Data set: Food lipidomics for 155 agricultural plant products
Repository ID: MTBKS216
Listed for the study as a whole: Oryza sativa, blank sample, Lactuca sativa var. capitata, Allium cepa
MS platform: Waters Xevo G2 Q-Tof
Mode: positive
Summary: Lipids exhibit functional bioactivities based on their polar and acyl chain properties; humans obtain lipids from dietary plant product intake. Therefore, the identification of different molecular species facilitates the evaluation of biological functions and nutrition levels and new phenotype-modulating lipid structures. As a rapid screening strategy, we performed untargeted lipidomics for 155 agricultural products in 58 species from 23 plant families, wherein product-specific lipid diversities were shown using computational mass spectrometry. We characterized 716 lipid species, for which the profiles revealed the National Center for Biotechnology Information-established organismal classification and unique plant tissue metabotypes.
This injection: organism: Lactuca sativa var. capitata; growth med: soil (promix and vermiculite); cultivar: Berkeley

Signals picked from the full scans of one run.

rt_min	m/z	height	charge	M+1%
7.37	653.403	3.1e2	-	-
7.38	688.490	7.2e2	-	-
7.38	785.554	6.6e2	-	-
7.38	609.630	5.6e2	-	-
7.38	922.304	4.7e2	-	-
7.40	902.777	9.0e2	1	41
7.40	715.513	6.6e2	-	-
7.40	783.566	4.0e2	-	-
7.40	920.330	3.0e2	-	-
7.41	580.574	8.3e2	-	-
7.41	759.561	8.0e2	-	-
7.41	891.043	7.4e2	-	-
7.41	900.740	5.8e2	-	-
7.41	949.768	5.5e2	-	-
7.41	902.040	5.1e2	-	-
7.41	966.782	4.6e2	-	-
7.41	950.786	4.3e2	-	-
7.41	940.818	4.2e2	-	-
7.41	895.568	3.1e2	-	-
7.43	962.786	1.3e3	-	-
7.43	1024.834	1.0e3	1	64
7.43	894.525	9.2e2	-	-
7.43	936.797	9.0e2	-	-
7.43	561.559	7.8e2	-	-
7.43	445.380	7.2e2	-	-
7.43	1023.844	6.9e2	-	-
7.43	964.792	4.0e2	-	-
7.43	899.739	3.9e2	-	-
7.43	1440.987	3.6e2	-	-
7.43	897.052	3.1e2	-	-
7.45	906.771	7.7e2	-	-
7.45	695.464	4.0e2	-	-
7.47	444.376	1.2e3	-	-
7.47	203.180	1.1e3	-	-
7.47	169.131	6.3e2	-	-
7.47	907.534	4.4e2	-	-
7.47	1180.791	4.3e2	-	-
7.47	716.508	4.2e2	-	-
7.47	760.586	3.3e2	-	-
7.47	643.349	3.0e2	-	-
7.48	714.500	1.1e3	-	-
7.48	921.796	6.0e2	-	-
7.48	1182.777	5.6e2	-	-
7.48	645.339	5.0e2	-	-
7.48	1467.974	4.3e2	-	-
7.48	269.229	3.5e2	-	-
7.50	190.958	7.9e2	-	-
7.50	756.553	6.4e2	-	-
7.50	784.562	5.6e2	1	44
7.50	894.556	5.2e2	-	-
7.50	870.705	4.5e2	-	-
7.50	1464.970	4.5e2	-	-
7.50	930.802	4.0e2	-	-
7.50	1011.858	3.6e2	-	-
7.51	943.818	1.3e3	-	-
7.51	682.672	1.1e3	1	42
7.51	583.444	5.0e2	-	-
7.51	599.497	3.2e2	-	-
7.53	783.655	1.2e3	-	-
7.53	893.540	1.1e3	-	-
7.53	897.553	4.1e2	-	-
7.53	485.384	3.6e2	-	-
7.54	994.856	1.3e3	-	-
7.54	665.643	1.2e3	-	-
7.54	882.751	4.8e2	-	-
7.54	485.375	3.7e2	-	-
7.55	563.549	1.5e3	-	-
7.55	589.584	1.3e3	-	-
7.55	942.817	1.2e3	-	-
7.55	712.486	1.1e3	-	-
7.55	870.678	9.1e2	-	-
7.55	639.621	6.9e2	-	-
7.55	1109.913	6.2e2	-	-
7.55	255.208	5.2e2	-	-
7.55	918.727	4.4e2	-	-
7.55	705.681	4.1e2	-	-
7.55	754.692	4.0e2	-	-
7.55	673.483	3.7e2	-	-
7.55	544.494	3.2e2	-	-
7.56	891.552	8.4e2	-	-
7.56	873.630	5.0e2	-	-
7.56	745.578	4.3e2	-	-
7.56	757.571	3.4e2	-	-
7.57	391.282	1.5e3	-	-
7.57	580.605	8.8e2	-	-
7.57	564.577	8.7e2	-	-
7.57	391.337	7.7e2	-	-
7.57	655.607	6.2e2	-	-
7.57	656.653	6.0e2	-	-
7.57	745.600	5.9e2	-	-
7.57	766.686	5.6e2	-	-
7.57	1050.862	4.4e2	-	-
7.57	892.055	4.0e2	-	-
7.57	909.531	3.8e2	-	-
7.57	1468.997	3.6e2	-	-
7.57	895.545	3.2e2	-	-
7.58	1179.784	1.4e3	1	87
7.58	1108.906	1.1e3	-	-
7.58	873.582	6.6e2	-	-
7.58	169.135	5.2e2	-	-
